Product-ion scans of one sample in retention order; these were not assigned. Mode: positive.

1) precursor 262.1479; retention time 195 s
++ (4 to 15%) | 163.1138; 123.1182; 200.1698; 141.1284; 250.0966; 88.0619; 112.0339; 139.1143; 129.0997; 95.0879; 227.1331; 245.1479; 165.1321; 244.1315; 91.0532; 193.1221; 220.1469; 142.0212; 235.0380; 75.0593; 86.0054; 216.1404; 98.9716; 109.0932; 144.0566; 149.0104; 167.0923; 207.1036; 213.0941; 160.0895; 202.1125; 206.1275; 121.0968; 122.0612; 207.0703
++++ (over 50%) | 262.1495

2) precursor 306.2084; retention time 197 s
++ (4 to 15%) | 207.1294; 288.1811; 211.1486; 110.0700; 147.1158; 245.1261; 257.2054; 292.7966; 304.1233; 159.0803; 267.0500; 121.0506; 135.1104; 241.1469; 154.1222; 209.0391; 234.1078; 286.1727; 272.2092; 95.0868; 287.1385; 298.1846
+++ (15 to 50%) | 129.1013; 262.1815; 289.1755; 145.1008; 229.1603; 271.1314; 119.0842; 288.1313; 129.0707; 304.2097; 270.1840; 94.0731; 148.1195
++++ (over 50%) | 306.2079

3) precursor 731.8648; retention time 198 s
++ (4 to 15%) | 295.2347; 184.1072; 186.0928; 374.2155; 181.1332; 250.1651; 405.2227; 728.3546; 385.2293; 723.3613; 619.2619; 501.2742; 729.3302; 307.0848; 638.2489; 324.1550; 374.1410; 413.1516; 729.4080; 390.1764; 546.1689
+++ (15 to 50%) | 249.1628; 277.1603; 730.3062; 534.2399; 730.3624; 217.0818; 292.1371; 485.2381; 213.0885; 313.1854; 420.2089; 574.3515; 543.2764
++++ (over 50%) | 731.8673; 136.0751

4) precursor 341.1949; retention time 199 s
++ (4 to 15%) | 91.0581
+++ (15 to 50%) | 221.1279; 145.1020; 339.1683; 189.1048; 297.1421; 261.1491; 323.1994; 120.0794; 159.0890; 311.2245; 212.1476; 166.1237; 325.1943; 213.2576; 303.1713; 209.1264; 294.1263; 143.1156; 339.1957; 218.0587; 169.0999; 188.1003; 285.1767; 105.0663; 165.1360; 223.1073; 224.0913; 293.1112; 182.1593; 247.1578; 275.1843; 193.9991; 285.0346; 339.2299
++++ (over 50%) | 341.1966

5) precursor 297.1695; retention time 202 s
++ (4 to 15%) | 143.0833; 233.1562; 133.0868; 295.1498; 256.1989; 110.0732; 87.0973; 138.0566; 171.1204; 76.0379; 277.2185; 158.1016; 198.0253; 254.1675; 267.1194; 180.1063; 203.1560; 260.1349; 290.6866; 95.0819; 177.0925; 276.1013; 128.1021; 159.0787; 161.1375; 191.1433; 253.1545; 85.0975; 97.0635; 111.0341; 116.0655; 125.0921; 149.0622
+++ (15 to 50%) | 279.1649; 86.0940
++++ (over 50%) | 297.1672

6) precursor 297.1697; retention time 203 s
++ (4 to 15%) | 109.1028; 167.0728; 295.1510; 93.0676; 91.0525; 251.1501; 236.1491; 281.1891; 149.0974; 266.8059; 148.0482; 263.1761; 130.0884; 151.0778; 238.1775; 245.1349; 252.1308; 217.1117; 246.1541; 279.1022; 288.9671; 107.0847; 130.9989; 138.0949; 160.0045; 192.1761; 190.0886; 227.9686; 174.0062; 175.0499; 213.1700; 246.0853; 295.1952; 127.0410
+++ (15 to 50%) | 241.1126
++++ (over 50%) | 297.1703

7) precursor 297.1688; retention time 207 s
+ (up to 4%) | 194.1241; 203.1050; 289.6890; 221.1568; 263.1359; 135.1190; 263.1763; 166.0974; 230.0550; 257.2467; 245.1953; 201.1253; 250.1866; 165.0199; 295.2041; 107.0848; 164.0871; 257.1382; 283.1943; 269.8044; 124.0346; 173.0912; 280.1298; 219.2083; 231.0832; 251.1541; 189.1089; 236.0951; 169.1050
++ (4 to 15%) | 110.0701; 213.0526; 277.1820; 129.1014; 279.1632; 290.1646
++++ (over 50%) | 297.1673

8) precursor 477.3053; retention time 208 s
++ (4 to 15%) | 200.1842; 256.1278; 341.2656; 130.0848; 297.1704; 440.2385; 263.1437; 326.1706; 116.0680; 215.1389; 475.2985; 285.1301; 459.2350; 362.2117; 321.1755; 364.7230; 277.2186; 159.0904; 460.2742; 447.9946; 245.1115; 172.0697; 132.1024; 187.0700
+++ (15 to 50%) | 86.0951; 199.1813; 340.2638; 155.0821; 397.2100; 307.6835; 468.2527; 369.2163; 201.1249
++++ (over 50%) | 227.1776; 477.3045; 284.1253

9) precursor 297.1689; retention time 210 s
+ (up to 4%) | 151.0744; 280.1587; 139.0815; 207.1295; 217.1191; 251.1632; 295.1449; 215.0658; 161.1332; 209.1395; 264.1151; 289.0980; 115.0309; 172.0851; 177.0899; 217.1503
++ (4 to 15%) | 180.0755; 279.1581; 116.0688; 285.0951; 86.0966; 121.0997; 231.9756; 248.1538; 277.2205; 268.0974; 280.2000; 165.0928; 236.1236; 239.0963; 249.1857; 278.1427; 246.0776; 275.1027; 276.1531
++++ (over 50%) | 297.1699

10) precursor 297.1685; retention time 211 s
++ (4 to 15%) | 261.1473; 235.1697; 188.1420; 278.2115; 279.1689; 119.0854; 283.1991; 277.2242; 195.1553; 276.0740; 121.0960; 179.1537; 203.1171; 234.1186; 234.1929; 146.1006; 160.1092; 169.1017; 241.1344; 113.9985; 170.0668; 107.0445; 120.0727; 198.0813; 265.1927; 268.0078; 274.1631; 284.0779; 86.0962; 189.1162; 83.0810; 156.0768; 215.1270; 252.1960; 84.0767
++++ (over 50%) | 297.1680

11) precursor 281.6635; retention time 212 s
++ (4 to 15%) | 238.0988; 260.1477; 137.0470; 86.9900; 103.0531; 147.0780; 276.1592; 167.0358; 181.1022; 188.0774; 237.1412; 86.0943; 187.1454; 211.1413; 235.0112; 84.0792; 99.0466; 130.0517; 189.0425; 261.1237; 180.0517; 181.1332; 202.1350; 245.1583; 274.1276; 95.0466
+++ (15 to 50%) | 179.0509; 85.0264; 274.1615; 280.1557; 184.1381; 83.0859; 76.0204; 131.0802; 163.1100
++++ (over 50%) | 162.0217

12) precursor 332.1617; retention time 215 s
++ (4 to 15%) | 202.1040; 287.1420; 313.3083; 88.0791; 133.1024; 196.1775; 246.2943; 130.0673; 212.0804; 197.8793; 249.1541; 153.0758; 245.2222; 283.2121; 316.1589; 261.1583; 296.1207; 316.2159; 151.1068; 159.0911; 233.1423; 308.0756; 91.0518; 110.0698; 113.1081; 116.0733; 138.0583; 152.0752
+++ (15 to 50%) | 205.1036; 314.1904; 201.1613; 236.1267; 266.2148; 330.2059; 318.1785
++++ (over 50%) | 332.1592

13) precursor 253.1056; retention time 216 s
+ (up to 4%) | 187.0781; 237.1469; 235.1384; 249.8543; 224.0851; 163.1167; 248.0994; 111.0798; 159.0883; 172.0801; 246.2099; 251.1011; 125.0552; 207.1407; 195.0923; 244.1463; 119.0711; 211.0648
++ (4 to 15%) | 221.0958; 85.0284; 225.1104; 235.0967; 122.0269; 156.1079; 208.0431; 184.1376; 83.0822; 175.1186; 204.0951; 109.1033
++++ (over 50%) | 253.1058

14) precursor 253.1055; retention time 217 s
+ (up to 4%) | 156.1073; 195.0882; 209.1189; 99.0380; 246.1980
++ (4 to 15%) | 122.0254; 85.0265; 225.1088; 104.9994; 244.1485; 230.1227; 83.0843; 235.1081; 177.1300; 217.1350; 121.1008; 123.0271; 162.1095; 167.1138; 184.1431; 207.1673; 154.1210; 234.1429; 219.1384; 237.1452; 149.0961; 86.0950
++++ (over 50%) | 253.1060

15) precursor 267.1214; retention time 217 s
+ (up to 4%) | 223.1134; 168.0478; 109.0654; 177.0278; 203.1580; 205.0836; 246.0588; 260.1781; 111.0728; 161.1304; 265.1703; 82.0304; 168.1121; 170.9993; 173.0919; 180.0834; 151.1139; 179.0829; 191.1480
++ (4 to 15%) | 116.0181; 81.0649; 251.1289; 257.1322; 209.1012; 255.9673; 165.2026; 225.0357; 129.1017; 150.0749; 167.1450; 163.0235; 191.0495
++++ (over 50%) | 267.1209

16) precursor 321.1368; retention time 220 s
++ (4 to 15%) | 302.1581; 240.1686; 185.1343; 81.0696; 263.1682; 194.0784; 303.1200; 222.1571; 163.1135; 287.1669; 305.2130; 107.0822; 286.1222; 91.0535; 181.8580; 305.1706; 99.0429; 141.1267; 143.0801; 303.1449; 125.0597; 161.0970; 137.0979; 151.0761; 193.1574; 237.1442; 175.1489
+++ (15 to 50%) | 203.1427; 239.1658; 319.1614; 119.0874; 175.1141; 301.1490; 166.0914; 319.2238
++++ (over 50%) | 221.1532

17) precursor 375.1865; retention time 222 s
+++ (15 to 50%) | 294.2090; 162.0267; 244.1217; 132.0906; 375.1819; 221.1614; 373.2741; 131.0855; 217.1310; 296.1320; 149.0954; 357.1737; 171.1245
++++ (over 50%) | 229.1545; 163.1115; 145.1014; 215.1211; 230.1666; 107.0505; 176.0757; 275.1982; 355.2149; 120.0842; 193.1237; 208.1328; 373.2468; 360.1979; 113.0953; 119.0862; 121.0624; 277.2152; 295.1267; 185.1285; 146.0288; 175.1117; 293.2139

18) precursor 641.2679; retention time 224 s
++ (4 to 15%) | 173.1342; 285.1116; 176.0724; 624.4124; 99.0410; 159.0757; 201.1204; 264.1010; 463.2507; 318.1221; 332.1683; 464.2183; 482.2369; 639.3115
+++ (15 to 50%) | 203.1457; 119.0844; 240.1693; 301.1517; 161.1333; 295.1240; 319.1699; 223.1681; 365.0961; 175.1455; 321.0946; 141.1297; 222.1572; 317.2113; 193.1597; 207.1090; 559.3494; 213.1280
++++ (over 50%) | 221.1535; 303.1248; 239.1612; 321.1414

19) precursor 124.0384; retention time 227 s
++ (4 to 15%) | 80.0498; 111.8784
++++ (over 50%) | 124.0385

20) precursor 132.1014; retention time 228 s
++ (4 to 15%) | 113.9625
++++ (over 50%) | 132.1007; 86.0946

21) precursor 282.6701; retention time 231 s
++ (4 to 15%) | 273.1727; 219.1767; 223.1629; 265.1848; 139.1105; 150.1342; 274.1403; 217.0908; 81.0651; 177.1682; 211.1764; 142.0604; 151.0756; 169.0819; 93.0684; 111.1145; 205.1628; 247.2455; 144.0966; 173.0310; 95.0740; 145.1057; 169.0517
+++ (15 to 50%) | 281.1511; 272.1962; 247.1652; 116.0159; 85.0269; 116.0465; 162.1071; 263.1588; 157.0734; 167.0659; 262.1092; 262.1512
++++ (over 50%) | 162.0222

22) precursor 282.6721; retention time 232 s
++ (4 to 15%) | 249.7646; 263.1145; 201.0809; 275.2055; 130.0641; 162.0991; 97.1012; 123.0762; 247.1359; 110.0695; 147.0826; 267.1572; 106.0030; 135.0932; 145.1033; 157.0939; 193.0885; 263.9972; 95.0821; 99.0826; 113.0077; 180.0525
+++ (15 to 50%) | 116.0135; 164.0167; 85.0272; 144.0102; 239.1581; 266.2617; 159.1017; 258.1701; 163.1523; 125.0935; 219.1352; 257.2543; 280.6995
++++ (over 50%) | 162.0213

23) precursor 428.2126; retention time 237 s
++ (4 to 15%) | 147.0297; 100.0199; 146.0008; 239.1660
+++ (15 to 50%) | 428.2122
++++ (over 50%) | 146.0275

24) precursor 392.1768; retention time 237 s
++ (4 to 15%) | 328.1245; 257.1189; 275.1998; 156.0110; 390.2804; 99.0814; 202.0152; 211.0830; 357.2017; 225.1103; 291.1951; 122.0261; 189.0915; 229.0917; 372.1872; 390.2368; 179.0985; 200.1400; 209.1231; 279.1637; 112.0841; 120.0688; 147.1189; 174.0543; 321.1768; 81.0671; 104.9977; 171.0814; 107.0821; 339.1804; 125.0952; 295.2366; 373.1756
+++ (15 to 50%) | 282.1177; 277.2218
++++ (over 50%) | 392.1753

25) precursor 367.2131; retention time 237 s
+++ (15 to 50%) | 112.1146; 268.1122; 95.0830; 191.0781; 88.0386; 185.0912; 234.1364; 225.1949; 315.1917; 173.0943; 218.0355; 163.1487; 356.2037; 365.6743; 271.2097; 216.1423; 154.1259; 187.0756; 252.1004; 239.1158; 290.1189; 357.1958; 229.1637; 345.0621; 163.1147; 260.1979; 270.0822; 318.1263; 350.2337
++++ (over 50%) | 365.1948; 270.1131; 351.2304; 121.1015; 182.0991; 349.2011; 236.1322

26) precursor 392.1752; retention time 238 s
++ (4 to 15%) | 357.1861; 328.1247; 229.0912; 133.0997; 282.1195; 275.1983; 137.0437; 225.1113; 277.2205; 373.1716; 389.7099; 293.2135; 120.0811; 202.0226; 295.2271; 390.2891; 283.1574; 271.1605; 121.1011; 390.1682; 219.1380; 339.1926; 329.1292; 179.1070; 190.0904; 373.2077; 151.1134; 201.1376; 107.0844; 316.1923; 350.4252; 159.1183; 313.1599; 246.1429
+++ (15 to 50%) | 122.0253
++++ (over 50%) | 392.1751

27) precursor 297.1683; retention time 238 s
++ (4 to 15%) | 277.2254; 135.1190; 287.2170; 295.2279; 279.2202; 159.1150; 149.1016; 238.1774; 84.0798; 154.1277; 277.1704; 149.0108; 86.0960; 116.0668; 119.0821; 177.1280; 289.1796; 160.1328; 121.0256; 141.0660; 152.1158; 224.1338; 250.1805
+++ (15 to 50%) | 295.1573; 179.0493; 279.1552; 161.1300; 235.0819; 151.1129; 149.1356; 165.1187; 162.0177; 212.1140; 288.1785; 241.1825
++++ (over 50%) | 297.1702

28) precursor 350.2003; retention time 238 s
++ (4 to 15%) | 173.0931; 287.1951; 81.0681; 304.1987; 79.0423; 246.9632; 284.1532; 339.7376; 79.0545; 104.0510; 225.0955; 307.1737; 176.1108; 330.1209; 175.1117; 193.1243; 288.1870
+++ (15 to 50%) | 165.1295; 229.1822; 333.2109; 333.1729; 331.1976; 183.1344; 123.1157; 334.2383; 348.2164; 312.2235; 143.0828; 257.1834; 147.1148; 334.1757; 332.2224; 175.1507; 84.0476; 317.2250
++++ (over 50%) | 350.2016

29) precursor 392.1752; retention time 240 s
++ (4 to 15%) | 171.1046; 292.2283; 275.2093; 372.1816; 131.0843; 174.0932; 239.0751; 320.1063; 150.1359; 95.0816; 179.0973; 191.9407; 211.1142; 331.2277; 339.1812; 264.2365; 292.2090; 384.6684; 390.2282; 109.0591; 189.1081; 285.1450; 202.0197; 310.1107; 327.1906; 375.2572; 116.0698; 167.0943; 359.2215
+++ (15 to 50%) | 277.2199; 207.1078; 225.1099; 295.2302; 161.1318; 151.1110
++++ (over 50%) | 392.1762

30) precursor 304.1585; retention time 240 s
+ (up to 4%) | 169.0609; 175.1473; 276.9125; 287.1777; 97.0654; 121.0973
++ (4 to 15%) | 212.1097; 287.1346; 258.1488; 154.1211; 231.1163; 135.0825; 86.0046; 207.0542; 107.0842; 258.1190; 88.0376; 240.1245; 156.0697; 95.0906; 153.1339; 211.2115; 75.0607; 161.0981; 295.1061; 83.0850; 111.1108; 132.1033; 167.0720; 232.1078; 236.1511; 109.0611; 185.1099; 197.1659; 287.2084
++++ (over 50%) | 304.1591

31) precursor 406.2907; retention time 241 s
+++ (15 to 50%) | 335.2373; 194.1251; 86.0941; 259.1800; 155.0653; 387.1990; 97.0664; 292.2339; 369.2241; 104.0501; 144.1035; 386.2494; 288.1615; 203.1390; 217.1258; 118.0516; 174.1040; 354.2503; 373.1655; 345.1941; 351.1797; 371.2657; 315.1617; 174.1345; 373.2749; 111.0257; 293.2058
++++ (over 50%) | 387.2501; 404.2075; 116.0686; 353.2465; 388.2816; 211.1380; 404.2522; 389.2578; 166.0223

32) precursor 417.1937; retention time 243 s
++ (4 to 15%) | 369.2515; 116.0771; 207.1465; 195.0931; 255.1556; 269.2401; 317.2108
+++ (15 to 50%) | 319.2284; 287.1393; 237.1505; 120.0800; 400.1954; 253.0970; 385.2405; 119.0831; 155.0637; 399.1900; 319.1637; 158.0992; 397.2630; 209.1334; 179.0396; 195.1145; 174.0542; 288.2191; 335.2119; 401.2486; 147.0791; 173.1169; 230.1173; 101.0687; 157.1002; 210.2669; 338.2366
++++ (over 50%) | 417.1977; 415.2354

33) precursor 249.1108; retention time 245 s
++ (4 to 15%) | 215.1076; 135.0894; 215.0042; 182.0696; 105.0677; 165.0893; 206.9655; 215.0638; 232.1333; 83.0828; 142.0261; 171.1008; 199.0937; 203.1463; 231.1363; 124.0100; 187.0344; 227.0753; 247.0848; 200.1061; 237.0269; 216.0788; 231.1734; 81.0697; 184.1050; 216.0537
+++ (15 to 50%) | 236.0986; 208.1411
++++ (over 50%) | 249.1101

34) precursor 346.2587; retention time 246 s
++ (4 to 15%) | 177.1285; 291.1936; 311.2175; 309.2049; 253.1990; 160.1331; 301.1847; 214.0816; 211.1546; 290.1725; 212.1142; 283.1985; 120.0845; 326.2325; 171.0998; 299.1755; 153.0904; 176.0501; 209.1571; 265.1771; 330.1699; 151.0761; 235.1878; 274.1886; 113.0452; 173.0863; 261.1448; 275.2066; 155.0964; 173.1192; 84.0789; 132.0988; 138.0735; 288.1360
+++ (15 to 50%) | 293.2160
++++ (over 50%) | 346.2590

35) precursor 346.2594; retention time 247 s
++ (4 to 15%) | 344.2649; 293.2137; 214.1511; 309.2074; 135.1171; 327.2092; 137.0964; 160.1361; 126.0986; 214.0877; 305.1302; 310.2112; 86.0966; 339.1832; 117.0373; 145.0965; 110.0693; 331.2005; 272.2060; 181.1673; 187.1481; 156.1396; 177.0860; 225.0754; 189.1233; 209.1536; 295.2403; 211.1250; 256.1381; 204.1084; 216.0962; 284.1736; 328.2421; 337.1470; 121.0667
++++ (over 50%) | 346.2581

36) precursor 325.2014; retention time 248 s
++ (4 to 15%) | 120.0826; 305.1745; 253.1021; 161.0600; 199.1493; 243.1955; 277.2207; 124.0804; 207.1389; 229.1270; 270.0326; 291.1954; 169.1026; 201.1604; 196.1722; 243.0921; 279.1179; 288.0999; 305.1283; 323.1982; 125.0615; 237.1897; 184.0441; 302.0907
+++ (15 to 50%) | 173.1180; 133.1015; 187.1124; 149.0965; 177.1298; 176.9536; 79.0507; 116.0732; 165.1148; 263.2327; 306.2123
++++ (over 50%) | 325.2010

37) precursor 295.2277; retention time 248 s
+++ (15 to 50%) | 162.0199; 189.1136; 293.2131; 121.1004; 232.1229; 179.0436; 95.0825; 151.1120; 276.1257; 161.1255; 181.1651; 149.1303; 231.1343; 251.1599; 132.0486; 179.1376; 95.0475; 260.1928; 280.1691; 182.1699; 146.1028; 118.0711; 247.0868; 141.0910; 274.1139; 287.1595; 161.0294; 231.0828; 278.2203; 286.1430; 99.0766; 229.0729; 240.1516
++++ (over 50%) | 295.2307; 277.2142; 275.2026

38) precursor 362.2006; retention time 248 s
+++ (15 to 50%) | 96.0830; 83.0818; 109.1017; 93.0695; 360.2122; 268.1388; 280.1765; 137.0966; 194.1523; 243.0958; 345.1879; 314.1932; 198.1958; 169.1084; 344.2132; 187.1103; 345.2249; 208.8104; 341.8529; 360.1256; 117.0651; 153.0969; 202.0798; 311.2190; 313.2231; 138.0549; 153.1302
++++ (over 50%) | 122.0264; 230.1225; 141.0899; 162.0229; 81.0667; 291.2023; 290.2014; 309.2143; 351.1867

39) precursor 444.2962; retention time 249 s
+ (up to 4%) | 121.0991; 131.0877; 407.2477; 163.1461; 283.0833; 292.1309; 426.2227; 233.1376; 298.2455; 424.2754; 135.1149; 182.1115; 268.0978; 359.2358
++ (4 to 15%) | 442.1850; 143.0712; 99.0804; 144.0997; 293.2161; 368.2426; 108.0861; 354.2503; 319.1950; 211.1328; 215.1211; 426.2784; 231.1017; 409.2771; 371.2637; 407.2780; 331.1737; 429.2979; 139.1177; 428.2199
+++ (15 to 50%) | 442.2837
++++ (over 50%) | 444.2952

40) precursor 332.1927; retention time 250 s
+++ (15 to 50%) | 99.0793; 95.0860; 173.1319; 312.2328; 240.1697; 277.1801; 297.2061; 143.0823; 121.0673; 304.1636; 233.0656; 313.2393; 247.0950; 227.0422; 81.0693; 122.0262; 165.1264; 98.0938; 122.1094; 123.0799; 237.1503; 282.0810; 163.1306; 294.2110; 330.2104; 313.7555; 86.0943; 136.0594
++++ (over 50%) | 162.0254; 131.0816; 315.1708; 332.1893; 259.1155; 117.0711; 255.1605; 318.1870

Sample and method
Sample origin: Mus musculus
Acquired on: maXis
Run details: antibiotics: none; material: feces; method: reverse phase C18, ESI positive, maXis Impact HD; treatment: high-fat diet; time: 11 months; extract: ethanol-water (9:1); health: obese no IgA; genotype: Iga knockout; strain: C57Bl/6
Study: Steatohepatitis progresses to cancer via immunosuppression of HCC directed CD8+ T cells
